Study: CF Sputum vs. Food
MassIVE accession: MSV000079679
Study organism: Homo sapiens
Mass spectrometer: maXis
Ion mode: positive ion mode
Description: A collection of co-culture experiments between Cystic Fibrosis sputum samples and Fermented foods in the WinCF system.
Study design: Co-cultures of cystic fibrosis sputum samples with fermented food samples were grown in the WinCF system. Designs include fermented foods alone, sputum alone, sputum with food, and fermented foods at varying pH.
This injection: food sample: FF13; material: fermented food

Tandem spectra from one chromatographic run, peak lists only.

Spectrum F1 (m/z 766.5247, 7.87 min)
strong (>30%): 184.072 313.271 467.368 507.403 508.404 590.491 607.491 608.495 625.519
medium (5-30%): 351.258 589.482 626.510 649.424 731.506

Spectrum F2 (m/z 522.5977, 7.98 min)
strong (>30%): 522.596
medium (5-30%): 109.105 132.068 132.105 184.074 185.079 196.129 214.164 251.171 265.274 270.280 270.312 327.232 484.379

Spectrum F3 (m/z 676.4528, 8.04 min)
strong (>30%): 184.074
medium (5-30%): 134.070 186.086 235.078 347.133 349.184 377.258 377.309 379.298 416.803 536.497 616.354 673.644 676.448

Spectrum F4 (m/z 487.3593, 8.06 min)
strong (>30%): 487.359
medium (5-30%): 85.102 89.107 163.121 226.253 243.234 259.148 308.357 321.248 349.181 438.361 443.428 472.419 477.799

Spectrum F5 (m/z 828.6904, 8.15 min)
strong (>30%): 184.073
medium (5-30%): 631.625 649.643 810.683 811.685
weak (<5%): 204.088 510.368 630.628 634.614 647.594 648.630 650.651 743.558 812.702

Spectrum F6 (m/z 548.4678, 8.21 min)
strong (>30%): 184.074 219.174 270.280 548.467
medium (5-30%): 87.043 104.108 146.985 179.116 219.223 220.178 271.281 361.331 461.269 492.422

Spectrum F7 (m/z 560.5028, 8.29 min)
strong (>30%): 88.076 267.125 270.280 321.207 560.503
medium (5-30%): 102.095 175.116 184.074 194.998 221.117 243.116 257.225 265.147 313.693

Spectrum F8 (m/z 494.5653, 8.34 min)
strong (>30%): 494.571
medium (5-30%): 121.064 122.035 125.024 125.071 141.090 142.093 184.070 205.059 268.301 270.288 298.313 391.189 492.113

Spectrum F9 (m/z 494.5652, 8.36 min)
strong (>30%): 494.563
medium (5-30%): 121.064 136.115 149.133 153.089 166.123 197.085 224.053 226.250 270.276 270.318 350.278 491.296 492.563

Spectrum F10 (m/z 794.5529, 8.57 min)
strong (>30%): 184.072 536.434 607.557 617.515
medium (5-30%): 185.077 277.212 495.405 535.437 536.492 605.549 606.556 618.512 635.524 636.529

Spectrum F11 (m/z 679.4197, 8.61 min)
strong (>30%): 184.074 679.419
medium (5-30%): 185.078
weak (<5%): 82.028 199.105 264.266 292.346 319.262 374.250 491.265 495.419 528.319 676.445 677.479

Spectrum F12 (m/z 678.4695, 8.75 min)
strong (>30%): 184.073
medium (5-30%): 125.000 185.078 261.229 264.262 329.173 330.273 342.310 350.277 363.302 375.283 450.501 540.469 678.465
